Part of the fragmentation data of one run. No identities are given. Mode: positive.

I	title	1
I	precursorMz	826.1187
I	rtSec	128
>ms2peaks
146.057[0.029]
188.070[0.198]
205.096[0.223]
393.971[0.023]
413.973[0.022]
540.004[0.077]
622.028[1.000]
623.032[0.141]
624.043[0.021]
END

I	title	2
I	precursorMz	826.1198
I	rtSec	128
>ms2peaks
146.058[0.031]
188.069[0.187]
205.098[0.244]
206.101[0.034]
477.993[0.032]
540.003[0.065]
558.014[0.043]
622.029[1.000]
623.032[0.135]
END

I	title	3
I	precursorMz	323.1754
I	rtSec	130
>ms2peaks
103.057[0.452]
113.046[0.343]
116.067[0.411]
122.074[0.397]
125.077[0.315]
127.095[0.520]
129.106[0.438]
130.078[0.329]
130.099[0.329]
140.071[0.329]
153.109[0.671]
157.099[0.384]
162.058[0.438]
165.086[0.356]
169.092[0.384]
175.112[0.329]
177.105[0.548]
185.157[0.493]
187.117[0.507]
198.033[0.384]
198.975[0.397]
208.109[0.343]
211.013[0.370]
222.086[0.370]
223.157[0.493]
230.020[0.493]
262.144[0.411]
264.127[1.000]
265.860[0.507]
275.112[0.315]
283.125[0.397]
303.129[0.370]
304.070[0.425]
304.116[0.370]
321.145[0.589]
321.201[0.438]
END

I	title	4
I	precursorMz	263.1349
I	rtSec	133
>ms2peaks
86.095[0.023]
122.073[0.034]
261.129[1.000]
263.133[0.295]
END

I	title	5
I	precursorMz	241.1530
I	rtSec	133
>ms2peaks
86.096[0.047]
89.058[1.000]
90.065[0.131]
91.053[0.039]
114.061[0.023]
120.066[0.039]
128.064[0.030]
129.104[0.026]
133.084[0.635]
134.088[0.627]
135.102[0.047]
136.072[0.041]
142.081[0.026]
148.036[0.025]
149.065[0.035]
151.094[0.068]
152.102[0.079]
153.099[0.057]
178.114[0.155]
178.884[0.025]
190.964[0.036]
192.068[0.037]
196.025[0.046]
196.113[0.036]
197.119[0.047]
197.169[0.041]
202.985[0.032]
212.982[0.037]
217.057[0.046]
222.140[0.069]
223.097[0.047]
223.125[0.047]
224.085[0.025]
236.998[0.039]
239.118[0.047]
239.152[0.163]
END

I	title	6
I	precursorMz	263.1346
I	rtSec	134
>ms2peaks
86.094[0.020]
122.071[0.040]
261.129[1.000]
263.134[0.323]
END

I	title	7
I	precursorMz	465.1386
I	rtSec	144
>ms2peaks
86.097[0.074]
127.087[0.080]
133.080[0.091]
137.065[0.097]
146.024[0.074]
166.054[0.091]
168.047[0.083]
171.075[0.131]
195.012[0.086]
195.142[0.137]
202.093[0.083]
207.073[0.083]
223.091[0.109]
237.024[0.109]
242.142[0.074]
253.108[0.074]
258.146[0.083]
271.136[0.074]
277.095[0.077]
283.180[0.257]
287.127[0.086]
288.101[0.114]
305.156[0.183]
318.087[0.080]
326.142[0.091]
352.190[0.149]
356.146[0.080]
388.666[0.086]
403.127[0.077]
405.227[0.089]
420.652[0.086]
462.223[0.083]
462.250[0.097]
463.147[0.126]
463.215[0.149]
465.134[1.000]
END

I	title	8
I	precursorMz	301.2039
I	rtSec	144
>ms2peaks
89.059[0.263]
133.085[0.264]
177.111[0.130]
195.122[0.026]
239.147[0.029]
283.174[1.000]
284.177[0.130]
END

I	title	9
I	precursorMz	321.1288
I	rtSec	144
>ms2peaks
84.083[0.039]
116.067[0.025]
121.099[0.024]
130.083[0.022]
142.104[0.021]
145.015[0.055]
147.045[0.033]
175.038[0.021]
175.063[0.022]
186.069[0.025]
187.108[0.027]
199.106[0.021]
202.094[0.037]
215.091[0.023]
218.080[0.022]
221.062[0.021]
231.213[0.021]
233.067[0.037]
238.155[0.024]
245.089[0.021]
246.094[0.023]
255.145[0.024]
258.892[0.028]
260.102[0.027]
261.129[0.084]
263.104[0.025]
275.113[0.031]
298.122[0.027]
299.114[0.029]
312.280[0.023]
319.135[1.000]
321.130[0.959]
END

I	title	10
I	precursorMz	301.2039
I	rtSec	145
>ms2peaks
89.059[0.246]
133.085[0.242]
177.111[0.140]
195.121[0.025]
239.148[0.024]
283.174[1.000]
284.178[0.133]
285.179[0.022]
END

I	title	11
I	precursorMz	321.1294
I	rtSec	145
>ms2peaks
261.130[0.051]
319.135[1.000]
321.130[0.138]
END

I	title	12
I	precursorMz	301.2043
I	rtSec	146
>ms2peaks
89.059[0.265]
133.085[0.255]
134.087[0.022]
177.111[0.151]
195.121[0.029]
239.148[0.027]
283.174[1.000]
284.178[0.159]
285.180[0.024]
END

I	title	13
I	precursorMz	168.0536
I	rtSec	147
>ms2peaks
84.958[0.057]
89.062[0.039]
122.068[0.035]
124.060[0.060]
125.062[0.038]
125.986[0.039]
126.046[0.041]
132.980[0.046]
135.046[0.044]
139.052[0.226]
139.079[0.039]
139.985[0.049]
143.978[0.046]
148.054[0.030]
149.050[0.050]
149.963[0.035]
150.053[0.028]
151.012[0.033]
158.121[0.044]
163.029[0.038]
168.053[1.000]
END

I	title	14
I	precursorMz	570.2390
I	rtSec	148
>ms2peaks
112.112[0.107]
114.091[0.100]
129.051[0.140]
174.109[0.163]
175.088[0.127]
183.087[0.113]
211.050[0.097]
213.120[0.173]
214.123[0.120]
219.110[0.103]
229.113[0.157]
230.113[0.117]
263.047[0.133]
264.142[1.000]
265.150[0.147]
269.114[0.103]
269.161[0.113]
273.137[0.133]
277.117[0.103]
293.131[0.117]
308.174[0.107]
328.064[0.117]
357.220[0.123]
362.988[0.160]
365.132[0.100]
371.189[0.120]
373.098[0.110]
410.200[0.807]
411.197[0.177]
419.123[0.100]
435.183[0.117]
526.188[0.103]
535.228[0.107]
567.308[0.183]
568.272[0.223]
568.681[0.107]
END

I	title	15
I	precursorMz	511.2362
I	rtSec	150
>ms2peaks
106.049[0.024]
144.067[0.014]
149.061[0.016]
149.095[0.016]
151.010[0.013]
151.036[0.018]
171.061[0.014]
175.030[0.013]
195.056[0.033]
213.124[0.017]
238.131[0.014]
240.158[0.016]
248.100[0.016]
275.100[0.015]
285.162[0.022]
286.136[0.017]
293.131[0.015]
312.208[0.018]
322.119[0.015]
326.142[0.014]
329.209[0.019]
347.156[0.014]
349.180[0.151]
350.188[0.033]
351.097[0.014]
373.155[0.022]
375.158[0.015]
376.106[0.014]
377.225[0.027]
379.113[0.020]
422.263[0.014]
461.158[0.014]
496.282[0.014]
508.278[0.023]
509.170[0.214]
511.236[1.000]
END

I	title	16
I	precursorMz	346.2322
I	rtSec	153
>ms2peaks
89.059[0.453]
90.062[0.025]
133.085[0.444]
134.088[0.036]
177.111[0.181]
178.114[0.023]
221.138[0.040]
239.148[0.031]
283.174[0.032]
327.201[1.000]
328.204[0.302]
329.206[0.053]
344.227[0.066]
END

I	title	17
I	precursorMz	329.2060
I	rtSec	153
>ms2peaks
89.059[0.994]
90.063[0.062]
133.085[1.000]
134.088[0.101]
177.111[0.426]
178.114[0.048]
195.121[0.024]
221.138[0.083]
239.148[0.077]
283.174[0.073]
327.201[0.964]
329.205[0.026]
END

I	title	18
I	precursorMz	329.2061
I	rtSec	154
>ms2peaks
89.059[0.863]
90.062[0.056]
133.085[1.000]
134.088[0.100]
177.111[0.407]
178.114[0.060]
195.121[0.029]
221.138[0.078]
239.148[0.064]
283.174[0.079]
327.200[0.932]
329.206[0.041]
END

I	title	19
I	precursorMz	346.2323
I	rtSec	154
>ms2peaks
89.059[0.411]
90.062[0.031]
133.085[0.435]
134.088[0.045]
177.111[0.171]
178.116[0.029]
183.076[0.024]
221.137[0.042]
239.147[0.036]
283.173[0.037]
327.200[1.000]
328.204[0.303]
329.206[0.053]
344.226[0.058]
END

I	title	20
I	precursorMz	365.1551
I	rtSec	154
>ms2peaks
84.080[0.027]
86.096[0.021]
89.060[0.033]
177.113[0.031]
305.156[0.166]
327.203[0.029]
363.161[1.000]
365.156[0.506]
END

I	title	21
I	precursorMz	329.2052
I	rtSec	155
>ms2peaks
89.059[0.805]
90.062[0.056]
131.070[0.030]
133.085[1.000]
134.088[0.071]
177.111[0.345]
178.114[0.051]
221.136[0.068]
239.147[0.064]
283.174[0.079]
284.177[0.023]
327.200[0.901]
329.204[0.033]
END

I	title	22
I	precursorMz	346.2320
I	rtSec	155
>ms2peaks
89.059[0.430]
90.062[0.022]
133.085[0.463]
134.089[0.030]
177.111[0.193]
221.138[0.041]
239.147[0.035]
283.174[0.042]
327.201[1.000]
328.204[0.312]
329.206[0.049]
344.227[0.074]
END

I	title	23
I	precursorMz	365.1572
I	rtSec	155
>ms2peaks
305.157[0.125]
306.160[0.024]
363.161[1.000]
365.160[0.105]
END

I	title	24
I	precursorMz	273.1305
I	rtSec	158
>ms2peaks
85.026[0.038]
85.073[0.046]
88.037[0.063]
100.074[0.041]
107.084[0.033]
116.066[0.059]
120.079[0.107]
133.075[0.030]
142.046[0.036]
144.052[0.048]
151.117[0.049]
153.087[0.031]
156.073[0.040]
167.098[0.064]
173.092[0.041]
175.070[0.035]
179.083[0.040]
184.068[0.028]
185.057[0.046]
185.137[0.056]
188.082[0.040]
190.061[0.071]
199.059[0.038]
205.066[0.048]
215.112[0.033]
217.190[0.038]
230.142[0.061]
251.025[0.044]
253.130[0.038]
254.078[0.031]
256.159[0.040]
259.100[0.033]
261.065[0.036]
264.080[0.030]
273.131[1.000]
END

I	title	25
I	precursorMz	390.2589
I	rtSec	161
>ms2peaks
89.059[0.381]
133.085[0.377]
134.089[0.026]
177.111[0.193]
205.091[0.032]
221.138[0.053]
265.163[0.025]
283.174[0.031]
327.200[0.033]
371.227[1.000]
372.231[0.241]
373.233[0.040]
388.253[0.156]
END

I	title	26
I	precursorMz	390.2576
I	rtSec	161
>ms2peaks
89.059[0.349]
133.085[0.370]
134.089[0.031]
177.111[0.186]
205.090[0.029]
221.137[0.050]
265.164[0.023]
283.174[0.029]
327.201[0.036]
371.227[1.000]
372.230[0.232]
373.232[0.045]
388.254[0.156]
END

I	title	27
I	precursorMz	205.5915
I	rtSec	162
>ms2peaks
80.057[0.039]
100.990[0.096]
116.072[0.044]
124.991[0.053]
126.042[0.114]
126.144[0.055]
130.914[0.042]
133.001[0.035]
135.045[0.036]
139.050[0.269]
143.001[0.039]
145.020[0.067]
148.059[0.109]
160.054[0.085]
161.063[0.486]
163.028[0.278]
163.057[0.035]
181.040[0.089]
183.078[1.000]
184.081[0.054]
189.045[0.172]
END

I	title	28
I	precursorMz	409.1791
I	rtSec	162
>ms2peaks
349.181[0.119]
407.187[1.000]
409.184[0.397]
END

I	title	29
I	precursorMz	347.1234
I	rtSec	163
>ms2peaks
108.045[0.081]
129.100[0.086]
144.114[0.096]
148.040[0.081]
148.073[0.076]
154.097[0.071]
158.058[0.066]
170.094[0.079]
185.169[0.088]
188.069[0.135]
202.128[0.074]
205.089[0.101]
208.070[0.069]
209.050[0.074]
215.093[0.108]
224.141[0.081]
237.055[0.069]
239.111[0.069]
241.099[0.098]
243.117[0.081]
254.078[0.081]
255.133[0.133]
263.098[0.120]
269.137[0.071]
269.172[0.088]
270.085[0.088]
275.131[0.081]
281.091[0.084]
286.100[0.106]
288.118[0.101]
299.111[0.069]
301.120[0.165]
323.243[0.091]
330.102[0.113]
345.211[0.079]
347.123[1.000]
END

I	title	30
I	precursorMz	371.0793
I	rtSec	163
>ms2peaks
89.059[0.931]
90.061[0.054]
131.070[0.036]
133.085[1.000]
134.088[0.059]
177.111[0.541]
178.114[0.052]
205.016[0.034]
221.137[0.121]
223.027[0.058]
239.147[0.030]
241.038[0.078]
265.161[0.034]
283.175[0.074]
327.198[0.087]
353.219[0.021]
371.081[0.046]
END

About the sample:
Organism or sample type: Homo sapiens
Instrument: maXis
Study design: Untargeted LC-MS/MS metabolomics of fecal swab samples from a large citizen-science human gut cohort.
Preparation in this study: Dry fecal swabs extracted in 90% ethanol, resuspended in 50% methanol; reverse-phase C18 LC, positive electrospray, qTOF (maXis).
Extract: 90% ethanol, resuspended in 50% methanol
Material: feces
Clinical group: unhealthy (not otherwise specified)
Dataset: AmericanGut3K dataset
Tags: Fecal
